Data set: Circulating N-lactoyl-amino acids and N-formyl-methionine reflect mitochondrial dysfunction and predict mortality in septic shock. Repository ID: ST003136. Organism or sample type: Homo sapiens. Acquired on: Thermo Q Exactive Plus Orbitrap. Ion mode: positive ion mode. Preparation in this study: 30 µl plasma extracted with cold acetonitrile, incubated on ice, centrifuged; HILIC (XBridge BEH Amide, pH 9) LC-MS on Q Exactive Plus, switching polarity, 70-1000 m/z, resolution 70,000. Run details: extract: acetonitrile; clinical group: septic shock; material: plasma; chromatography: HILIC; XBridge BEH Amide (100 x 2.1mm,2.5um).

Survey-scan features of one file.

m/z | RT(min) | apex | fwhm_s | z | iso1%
872.769 | 1.79 | 2.2e5 | 25 | 1 | 60
154.086 | 1.79 | 1.2e5 | 14 | - | -
185.044 | 1.81 | 1.2e6 | 15 | 1 | 10
340.130 | 1.81 | 1.0e6 | 19 | 1 | 14
203.055 | 1.81 | 9.0e5 | 15 | 1 | 9
139.003 | 1.81 | 8.8e5 | 15 | - | -
478.292 | 1.81 | 4.6e5 | 8 | 1 | 31
301.118 | 1.81 | 3.2e5 | 16 | - | -
379.211 | 1.81 | 2.1e5 | 14 | - | -
357.156 | 1.81 | 2.0e5 | 17 | - | -
414.321 | 1.81 | 1.4e5 | 6 | - | -
203.091 | 1.83 | 9.5e5 | 18 | 1 | 10
266.123 | 1.83 | 7.8e5 | 19 | 1 | 14
279.159 | 1.83 | 7.5e5 | 7 | - | -
111.008 | 1.83 | 5.0e5 | 16 | - | -
454.292 | 1.83 | 3.7e5 | 8 | 1 | 22
203.085 | 1.83 | 2.7e5 | 12 | - | -
115.039 | 1.83 | 2.1e5 | 13 | - | -
121.065 | 1.83 | 1.4e5 | 7 | - | -
121.028 | 1.83 | 1.1e5 | 7 | - | -
102.055 | 1.83 | 1.1e5 | 14 | - | -
190.050 | 1.83 | 1.0e5 | 9 | - | -
230.084 | 1.85 | 1.1e6 | 12 | 1 | 11
424.342 | 1.85 | 8.8e5 | 7 | 1 | 31
464.282 | 1.85 | 8.1e5 | 9 | 1 | 34
517.330 | 1.85 | 7.9e5 | 8 | 1 | 28
477.173 | 1.85 | 6.5e5 | 15 | 1 | 29
175.060 | 1.85 | 4.7e5 | 15 | - | -
482.293 | 1.85 | 3.4e5 | 12 | 1 | 28
287.052 | 1.85 | 2.8e5 | 11 | - | -
97.040 | 1.85 | 2.0e5 | 13 | - | -
146.060 | 1.85 | 1.8e5 | 12 | - | -
904.590 | 1.85 | 1.8e5 | 7 | - | -
689.558 | 1.85 | 1.7e5 | 7 | - | -
673.527 | 1.85 | 1.6e5 | 5 | - | -
468.308 | 1.85 | 1.6e5 | 8 | - | -
493.146 | 1.85 | 1.6e5 | 14 | - | -
627.534 | 1.85 | 1.4e5 | 6 | - | -
179.118 | 1.85 | 1.4e5 | 8 | - | -
358.277 | 1.85 | 1.4e5 | 8 | - | -
345.206 | 1.85 | 1.3e5 | 15 | - | -
470.202 | 1.85 | 1.1e5 | 7 | - | -
415.196 | 1.85 | 1.0e5 | 18 | - | -
129.018 | 1.85 | 9.3e4 | 13 | - | -
237.185 | 1.85 | 9.2e4 | 19 | - | -
422.326 | 1.85 | 8.6e4 | 6 | - | -
435.198 | 1.85 | 8.3e4 | 14 | - | -
112.050 | 1.85 | 8.1e4 | 13 | - | -
86.060 | 1.87 | 1.3e6 | 8 | - | -
675.543 | 1.87 | 8.2e5 | 7 | 1 | 39
298.155 | 1.87 | 6.5e5 | 12 | 1 | 16
192.159 | 1.87 | 4.9e5 | 11 | - | -
149.071 | 1.87 | 4.8e5 | 14 | - | -
500.303 | 1.87 | 4.1e5 | 13 | 1 | 26
389.268 | 1.87 | 3.1e5 | 14 | 1 | 36
251.164 | 1.87 | 2.2e5 | 15 | - | -
207.048 | 1.87 | 1.4e5 | 8 | - | -
340.194 | 1.87 | 1.2e5 | 14 | - | -
414.073 | 1.87 | 1.1e5 | 15 | - | -
144.102 | 1.87 | 9.8e4 | 13 | - | -
394.295 | 1.87 | 9.7e4 | 8 | - | -
225.999 | 1.89 | 1.3e6 | 13 | 1 | 9
237.069 | 1.89 | 1.7e5 | 17 | - | -
396.310 | 1.89 | 1.3e5 | 15 | - | -
161.071 | 1.89 | 8.2e4 | 6 | - | -
322.119 | 1.89 | 8.1e4 | 12 | - | -
370.295 | 1.91 | 6.5e5 | 19 | 1 | 24
372.310 | 1.91 | 4.3e5 | 11 | 1 | 25
89.059 | 1.91 | 2.6e5 | 7 | - | -
321.227 | 1.91 | 1.7e5 | 21 | - | -
398.183 | 1.91 | 1.1e5 | 15 | - | -
204.087 | 1.91 | 9.8e4 | 21 | - | -
330.246 | 1.93 | 4.9e5 | 18 | 1 | 28
404.209 | 1.93 | 2.3e5 | 13 | - | -
259.190 | 1.93 | 1.9e5 | 21 | - | -
213.098 | 1.93 | 1.8e5 | 11 | - | -
190.090 | 1.93 | 1.8e5 | 12 | - | -
132.068 | 1.93 | 1.7e5 | 14 | - | -
479.275 | 1.93 | 1.6e5 | 20 | - | -
245.070 | 1.93 | 1.6e5 | 11 | - | -
208.057 | 1.93 | 1.6e5 | 13 | - | -
902.814 | 1.93 | 1.3e5 | 40 | - | -
135.092 | 1.93 | 1.1e5 | 16 | - | -
206.051 | 1.93 | 8.6e4 | 9 | - | -
117.055 | 1.95 | 1.8e5 | 11 | - | -
164.093 | 1.95 | 1.0e5 | 11 | - | -
522.286 | 1.95 | 9.5e4 | 12 | - | -
233.102 | 1.95 | 9.3e4 | 7 | - | -
223.053 | 1.97 | 9.6e5 | 21 | - | -
123.055 | 1.97 | 8.0e5 | 9 | - | -
157.097 | 1.97 | 5.3e5 | 11 | - | -
297.137 | 1.97 | 5.0e5 | 15 | 1 | 15
212.149 | 1.97 | 3.7e5 | 12 | - | -
177.112 | 1.97 | 3.0e5 | 11 | - | -
281.113 | 1.97 | 2.8e5 | 14 | - | -
874.784 | 1.97 | 2.6e5 | 40 | 1 | 72
900.800 | 1.97 | 2.5e5 | 38 | 1 | 56
321.131 | 1.97 | 2.5e5 | 9 | - | -
328.230 | 1.97 | 1.9e5 | 18 | - | -
132.044 | 1.97 | 1.4e5 | 11 | - | -
207.069 | 1.97 | 1.4e5 | 12 | - | -
392.278 | 1.97 | 1.4e5 | 19 | - | -
207.067 | 1.97 | 1.3e5 | 14 | - | -
224.061 | 1.97 | 1.3e5 | 14 | - | -
403.189 | 1.97 | 1.1e5 | 18 | - | -
157.076 | 1.97 | 1.0e5 | 8 | - | -
81.033 | 1.97 | 9.1e4 | 13 | - | -
432.249 | 1.97 | 8.9e4 | 19 | - | -
197.081 | 1.97 | 8.7e4 | 8 | - | -
270.043 | 1.97 | 8.4e4 | 15 | - | -
371.227 | 1.99 | 7.1e5 | 15 | 1 | 24
89.060 | 1.99 | 4.8e5 | 11 | - | -
261.131 | 1.99 | 4.6e5 | 11 | - | -
409.183 | 1.99 | 3.8e5 | 14 | 1 | 18
217.104 | 1.99 | 3.2e5 | 12 | - | -
368.279 | 1.99 | 3.1e5 | 21 | 1 | 34
415.253 | 1.99 | 2.3e5 | 14 | - | -
158.060 | 1.99 | 1.5e5 | 12 | - | -
130.065 | 1.99 | 1.2e5 | 14 | - | -
197.153 | 1.99 | 1.2e5 | 21 | - | -
305.157 | 2.01 | 6.2e5 | 14 | 1 | 17
133.086 | 2.01 | 5.2e5 | 13 | - | -
365.157 | 2.01 | 3.4e5 | 14 | - | -
277.105 | 2.01 | 1.7e5 | 12 | - | -
382.280 | 2.01 | 1.2e5 | 29 | - | -
349.183 | 2.03 | 7.0e5 | 15 | 1 | 16
393.209 | 2.03 | 5.8e5 | 15 | 1 | 24
165.066 | 2.03 | 3.9e5 | 12 | - | -
328.204 | 2.03 | 3.6e5 | 13 | - | -
453.209 | 2.03 | 3.3e5 | 15 | 1 | 17
298.097 | 2.03 | 1.9e5 | 14 | - | -
265.129 | 2.03 | 1.8e5 | 18 | - | -
497.235 | 2.03 | 1.7e5 | 15 | - | -
142.086 | 2.03 | 1.3e5 | 12 | - | -
228.032 | 2.03 | 1.1e5 | 21 | - | -
173.078 | 2.03 | 1.1e5 | 11 | - | -
566.364 | 2.03 | 1.0e5 | 16 | - | -
541.261 | 2.03 | 1.0e5 | 14 | - | -
172.097 | 2.03 | 9.9e4 | 12 | - | -
627.534 | 2.03 | 9.3e4 | 7 | - | -
285.180 | 2.03 | 9.1e4 | 9 | - | -
224.057 | 2.03 | 8.7e4 | 16 | - | -
438.239 | 2.03 | 8.1e4 | 13 | - | -
151.096 | 2.07 | 9.0e5 | 12 | 1 | 8
125.107 | 2.07 | 3.4e5 | 13 | - | -
143.118 | 2.07 | 1.6e5 | 11 | - | -
126.091 | 2.09 | 8.0e5 | 13 | 1 | 9
243.181 | 2.09 | 4.2e5 | 12 | - | -
437.235 | 2.09 | 3.9e5 | 15 | - | -
207.110 | 2.09 | 2.9e5 | 12 | - | -
76.076 | 2.09 | 1.5e5 | 11 | - | -
263.114 | 2.09 | 1.1e5 | 15 | - | -
101.060 | 2.09 | 1.1e5 | 12 | - | -
186.126 | 2.09 | 9.2e4 | 7 | - | -
255.159 | 2.09 | 9.2e4 | 31 | - | -
459.279 | 2.09 | 8.6e4 | 9 | - | -
529.400 | 2.11 | 8.6e5 | 19 | 1 | 35
608.384 | 2.11 | 8.3e5 | 19 | 1 | 31
265.204 | 2.11 | 7.4e5 | 18 | 2 | 34
173.128 | 2.11 | 6.1e5 | 11 | 1 | 9
377.157 | 2.11 | 3.0e5 | 20 | - | -
184.097 | 2.11 | 2.7e5 | 13 | - | -
481.262 | 2.11 | 2.3e5 | 16 | - | -
568.339 | 2.11 | 2.2e5 | 20 | - | -
168.123 | 2.11 | 1.9e5 | 12 | - | -
304.230 | 2.11 | 1.6e5 | 20 | - | -
412.063 | 2.11 | 1.5e5 | 20 | - | -
399.139 | 2.11 | 1.4e5 | 27 | - | -
525.288 | 2.11 | 1.3e5 | 16 | - | -
226.180 | 2.11 | 1.1e5 | 18 | - | -
356.279 | 2.11 | 9.6e4 | 20 | - | -
264.098 | 2.11 | 9.3e4 | 40 | - | -
277.202 | 2.11 | 8.8e4 | 38 | - | -
244.191 | 2.11 | 8.3e4 | 15 | - | -
405.157 | 2.11 | 7.9e4 | 18 | - | -
376.096 | 2.13 | 8.7e5 | 21 | 1 | 20
344.279 | 2.13 | 4.4e5 | 20 | 1 | 20
313.132 | 2.13 | 3.0e5 | 12 | - | -
346.066 | 2.13 | 2.4e5 | 20 | - | -
192.123 | 2.13 | 1.7e5 | 9 | - | -
740.463 | 2.13 | 1.4e5 | 15 | - | -
298.128 | 2.13 | 1.1e5 | 21 | - | -
318.133 | 2.13 | 1.0e5 | 22 | - | -
230.084 | 2.15 | 5.5e5 | 12 | - | -
303.218 | 2.15 | 4.4e5 | 21 | 1 | 13
212.118 | 2.15 | 4.2e5 | 13 | 1 | 15
652.411 | 2.15 | 4.2e5 | 19 | 1 | 33
401.262 | 2.15 | 3.8e5 | 18 | - | -
423.275 | 2.15 | 3.7e5 | 19 | 2 | 40
176.103 | 2.15 | 3.5e5 | 15 | - | -
357.235 | 2.15 | 2.7e5 | 19 | 2 | 33
117.066 | 2.15 | 2.2e5 | 16 | - | -
426.306 | 2.15 | 1.7e5 | 20 | - | -
464.181 | 2.15 | 1.4e5 | 18 | - | -
480.344 | 2.15 | 1.3e5 | 20 | - | -
304.211 | 2.15 | 1.3e5 | 18 | - | -
195.113 | 2.15 | 1.2e5 | 13 | - | -
416.265 | 2.15 | 1.2e5 | 20 | - | -
153.057 | 2.15 | 1.2e5 | 13 | - | -
174.112 | 2.15 | 9.4e4 | 16 | - | -
326.709 | 2.15 | 8.7e4 | 18 | - | -
200.128 | 2.15 | 8.4e4 | 18 | - | -
242.042 | 2.15 | 8.0e4 | 19 | - | -
194.066 | 2.17 | 2.5e5 | 22 | - | -
314.150 | 2.17 | 1.1e5 | 19 | - | -
342.264 | 2.19 | 1.2e6 | 20 | 1 | 22
86.060 | 2.19 | 5.5e5 | 12 | - | -
379.248 | 2.19 | 3.2e5 | 20 | 2 | 40
393.132 | 2.19 | 2.9e5 | 20 | 1 | 22
467.301 | 2.19 | 2.9e5 | 22 | - | -
116.071 | 2.19 | 2.7e5 | 14 | - | -
696.437 | 2.19 | 2.0e5 | 19 | 1 | 36
285.188 | 2.19 | 1.6e5 | 18 | - | -
181.058 | 2.19 | 1.6e5 | 15 | - | -
335.222 | 2.19 | 1.4e5 | 19 | - | -
784.489 | 2.19 | 1.2e5 | 16 | - | -
442.352 | 2.19 | 1.2e5 | 20 | - | -
348.722 | 2.19 | 1.1e5 | 13 | - | -
87.044 | 2.19 | 1.1e5 | 8 | - | -
599.249 | 2.19 | 1.0e5 | 33 | - | -
509.149 | 2.19 | 9.6e4 | 18 | - | -
828.515 | 2.19 | 8.3e4 | 15 | - | -
569.343 | 2.19 | 8.0e4 | 15 | - | -
521.340 | 2.21 | 1.1e6 | 27 | - | -
302.096 | 2.21 | 3.9e5 | 14 | 1 | 18
167.074 | 2.21 | 3.0e5 | 9 | - | -
429.211 | 2.21 | 2.7e5 | 25 | - | -
526.292 | 2.21 | 2.2e5 | 22 | 1 | 32
546.355 | 2.21 | 2.2e5 | 20 | - | -
334.148 | 2.21 | 2.1e5 | 19 | - | -
486.197 | 2.21 | 2.0e5 | 22 | - | -
226.082 | 2.21 | 1.5e5 | 12 | - | -
193.122 | 2.21 | 1.5e5 | 31 | - | -
416.337 | 2.21 | 1.1e5 | 21 | - | -
544.339 | 2.23 | 1.0e6 | 20 | 1 | 33
134.081 | 2.23 | 6.0e5 | 11 | - | -
278.113 | 2.23 | 3.6e5 | 15 | - | -
340.248 | 2.23 | 2.1e5 | 20 | - | -
510.355 | 2.23 | 1.3e5 | 19 | - | -
153.074 | 2.23 | 1.2e5 | 15 | - | -
525.374 | 2.25 | 6.3e5 | 22 | 1 | 22
432.222 | 2.25 | 2.3e5 | 27 | 1 | 29
508.376 | 2.25 | 1.6e5 | 20 | 1 | 32
401.763 | 2.25 | 1.4e5 | 21 | - | -
241.180 | 2.25 | 1.4e5 | 19 | - | -
337.143 | 2.25 | 1.3e5 | 15 | - | -
156.102 | 2.25 | 1.2e5 | 9 | - | -
104.107 | 2.25 | 1.1e5 | 31 | - | -
213.148 | 2.25 | 9.0e4 | 23 | - | -
174.055 | 2.25 | 8.0e4 | 18 | - | -
494.324 | 2.26 | 1.2e6 | 21 | 1 | 28
127.087 | 2.26 | 7.9e5 | 11 | - | -
518.321 | 2.26 | 5.8e5 | 20 | 1 | 27
169.097 | 2.26 | 5.6e5 | 17 | - | -
276.199 | 2.26 | 4.7e5 | 21 | - | -
482.324 | 2.26 | 4.3e5 | 21 | 1 | 31
130.159 | 2.26 | 3.9e5 | 12 | - | -
658.287 | 2.26 | 3.6e5 | 24 | 1 | 32
507.152 | 2.26 | 3.3e5 | 25 | - | -
135.080 | 2.26 | 2.8e5 | 23 | - | -
239.048 | 2.26 | 2.8e5 | 20 | - | -
615.244 | 2.26 | 2.8e5 | 20 | 1 | 38
217.159 | 2.26 | 2.5e5 | 26 | - | -
542.322 | 2.26 | 2.4e5 | 19 | - | -
211.108 | 2.26 | 2.2e5 | 12 | - | -
297.181 | 2.26 | 1.9e5 | 25 | - | -
491.152 | 2.26 | 1.8e5 | 22 | - | -
414.321 | 2.26 | 1.7e5 | 24 | - | -
437.178 | 2.26 | 1.6e5 | 24 | - | -
462.202 | 2.26 | 1.5e5 | 25 | - | -
433.099 | 2.26 | 1.5e5 | 19 | - | -
219.138 | 2.26 | 1.4e5 | 24 | - | -
534.295 | 2.26 | 1.3e5 | 18 | - | -
597.287 | 2.26 | 1.1e5 | 39 | - | -
370.085 | 2.26 | 1.1e5 | 8 | - | -
299.196 | 2.26 | 1.1e5 | 27 | - | -
179.143 | 2.26 | 1.0e5 | 31 | - | -
478.197 | 2.26 | 1.0e5 | 32 | - | -
267.080 | 2.26 | 1.0e5 | 19 | - | -
424.160 | 2.26 | 9.0e4 | 21 | - | -
368.125 | 2.26 | 8.7e4 | 19 | - | -
554.392 | 2.26 | 8.5e4 | 15 | - | -
247.052 | 2.26 | 8.0e4 | 18 | - | -
397.186 | 2.26 | 8.0e4 | 24 | - | -
157.097 | 2.28 | 1.1e6 | 11 | 1 | 7
226.098 | 2.28 | 1.1e6 | 7 | 1 | 11
371.170 | 2.28 | 1.0e6 | 20 | 1 | 22
480.308 | 2.28 | 5.9e5 | 24 | 1 | 28
371.138 | 2.28 | 4.2e5 | 19 | 1 | 18
478.292 | 2.28 | 4.2e5 | 24 | 1 | 26
502.292 | 2.28 | 4.2e5 | 21 | 1 | 26
154.063 | 2.28 | 3.4e5 | 14 | - | -
445.288 | 2.28 | 3.0e5 | 20 | 2 | 45
328.248 | 2.28 | 2.7e5 | 23 | - | -
317.251 | 2.28 | 2.4e5 | 24 | - | -
267.145 | 2.28 | 2.3e5 | 14 | - | -
468.308 | 2.28 | 2.2e5 | 23 | 1 | 27
312.072 | 2.28 | 2.1e5 | 18 | - | -
467.803 | 2.28 | 1.7e5 | 17 | - | -
482.360 | 2.28 | 1.7e5 | 23 | - | -
489.816 | 2.28 | 1.4e5 | 20 | - | -
463.110 | 2.28 | 1.4e5 | 20 | - | -
533.341 | 2.28 | 1.3e5 | 21 | - | -
511.829 | 2.28 | 1.2e5 | 20 | - | -
391.136 | 2.28 | 1.1e5 | 27 | - | -
298.184 | 2.28 | 9.6e4 | 24 | - | -
295.122 | 2.28 | 9.5e4 | 11 | - | -
319.163 | 2.28 | 8.7e4 | 19 | - | -
410.129 | 2.28 | 8.6e4 | 23 | - | -
241.123 | 2.28 | 8.4e4 | 11 | - | -
508.340 | 2.28 | 8.2e4 | 9 | - | -
130.086 | 2.30 | 1.3e6 | 16 | 1 | 7
240.114 | 2.30 | 5.1e5 | 13 | - | -
241.093 | 2.30 | 1.8e5 | 11 | - | -
313.066 | 2.30 | 8.4e4 | 14 | - | -
349.025 | 2.32 | 3.0e5 | 19 | - | -
94.065 | 2.32 | 1.8e5 | 16 | - | -
116.053 | 2.32 | 1.7e5 | 11 | - | -
369.122 | 2.32 | 1.7e5 | 18 | - | -
307.162 | 2.32 | 1.1e5 | 25 | - | -
181.043 | 2.32 | 8.5e4 | 17 | - | -
177.066 | 2.34 | 7.3e5 | 12 | 1 | 9
275.187 | 2.34 | 2.6e5 | 22 | - | -
120.081 | 2.34 | 1.8e5 | 42 | - | -
235.169 | 2.34 | 1.4e5 | 30 | - | -
173.043 | 2.34 | 1.3e5 | 12 | - | -
259.177 | 2.34 | 8.9e4 | 8 | - | -
455.296 | 2.34 | 8.7e4 | 20 | - | -
124.076 | 2.34 | 8.3e4 | 12 | - | -
276.179 | 2.34 | 8.2e4 | 18 | - | -
183.113 | 2.36 | 7.8e5 | 12 | 1 | 10
175.048 | 2.36 | 7.7e5 | 11 | - | -
194.081 | 2.36 | 5.1e5 | 14 | 1 | 11
489.314 | 2.36 | 2.6e5 | 23 | - | -
451.193 | 2.36 | 2.5e5 | 23 | - | -
176.071 | 2.36 | 2.1e5 | 14 | - | -
108.044 | 2.36 | 1.9e5 | 12 | - | -
511.327 | 2.36 | 1.8e5 | 20 | - | -
381.227 | 2.36 | 1.5e5 | 24 | - | -
227.048 | 2.36 | 1.4e5 | 19 | - | -
467.167 | 2.36 | 9.9e4 | 21 | - | -
508.156 | 2.36 | 9.5e4 | 24 | - | -
533.842 | 2.36 | 9.3e4 | 18 | - | -
577.366 | 2.36 | 9.0e4 | 20 | - | -
412.305 | 2.38 | 1.4e5 | 26 | - | -
506.193 | 2.38 | 1.3e5 | 13 | - | -
316.248 | 2.40 | 1.2e6 | 24 | - | -
238.107 | 2.40 | 7.9e5 | 19 | 1 | 13
149.096 | 2.40 | 5.8e5 | 22 | 1 | 12
335.149 | 2.40 | 3.7e5 | 21 | 1 | 28
107.049 | 2.40 | 2.8e5 | 22 | - | -
182.027 | 2.40 | 2.5e5 | 13 | - | -
257.157 | 2.40 | 2.1e5 | 20 | - | -
285.181 | 2.40 | 2.1e5 | 19 | - | -
446.238 | 2.40 | 1.9e5 | 25 | - | -
251.048 | 2.40 | 1.9e5 | 19 | - | -
453.175 | 2.40 | 1.7e5 | 30 | - | -
271.055 | 2.40 | 1.6e5 | 17 | - | -
463.316 | 2.40 | 1.5e5 | 28 | - | -
212.110 | 2.40 | 1.2e5 | 12 | - | -
317.138 | 2.40 | 1.2e5 | 20 | - | -
199.094 | 2.40 | 1.0e5 | 12 | - | -
162.112 | 2.40 | 9.1e4 | 9 | - | -
479.157 | 2.40 | 8.7e4 | 29 | - | -
141.066 | 2.40 | 8.6e4 | 12 | - | -
162.055 | 2.40 | 8.3e4 | 13 | - | -
147.076 | 2.40 | 8.3e4 | 10 | - | -
313.085 | 2.42 | 1.3e6 | 17 | 1 | 13
335.067 | 2.42 | 1.2e6 | 18 | 1 | 14
230.084 | 2.42 | 1.1e6 | 12 | 1 | 11
353.159 | 2.42 | 7.6e5 | 22 | 1 | 19
386.180 | 2.42 | 6.4e5 | 25 | 1 | 20
251.077 | 2.42 | 4.8e5 | 10 | 1 | 11
446.290 | 2.42 | 4.6e5 | 30 | 1 | 28
409.125 | 2.42 | 4.4e5 | 22 | - | -
195.138 | 2.42 | 3.9e5 | 20 | - | -
454.292 | 2.42 | 3.3e5 | 24 | - | -
321.088 | 2.42 | 3.3e5 | 17 | 1 | 19
338.232 | 2.42 | 2.8e5 | 23 | 1 | 24
212.074 | 2.42 | 2.8e5 | 11 | - | -
351.041 | 2.42 | 2.2e5 | 18 | - | -
239.164 | 2.42 | 2.0e5 | 24 | - | -
175.112 | 2.42 | 1.6e5 | 25 | - | -
168.113 | 2.42 | 1.5e5 | 10 | - | -
484.311 | 2.42 | 1.4e5 | 21 | - | -
314.113 | 2.42 | 1.3e5 | 22 | - | -
471.186 | 2.42 | 1.3e5 | 36 | - | -
427.100 | 2.42 | 1.2e5 | 24 | - | -
242.048 | 2.42 | 1.2e5 | 16 | - | -
148.097 | 2.42 | 1.1e5 | 11 | - | -
257.174 | 2.42 | 1.0e5 | 21 | - | -
277.143 | 2.42 | 1.0e5 | 26 | - | -
111.044 | 2.42 | 8.6e4 | 16 | - | -
211.133 | 2.42 | 8.2e4 | 25 | - | -
137.046 | 2.44 | 5.0e5 | 10 | - | -
131.049 | 2.44 | 1.9e5 | 22 | - | -
129.066 | 2.44 | 1.7e5 | 9 | - | -
95.024 | 2.44 | 1.7e5 | 10 | - | -
112.051 | 2.44 | 1.6e5 | 9 | - | -
273.059 | 2.44 | 1.5e5 | 12 | - | -
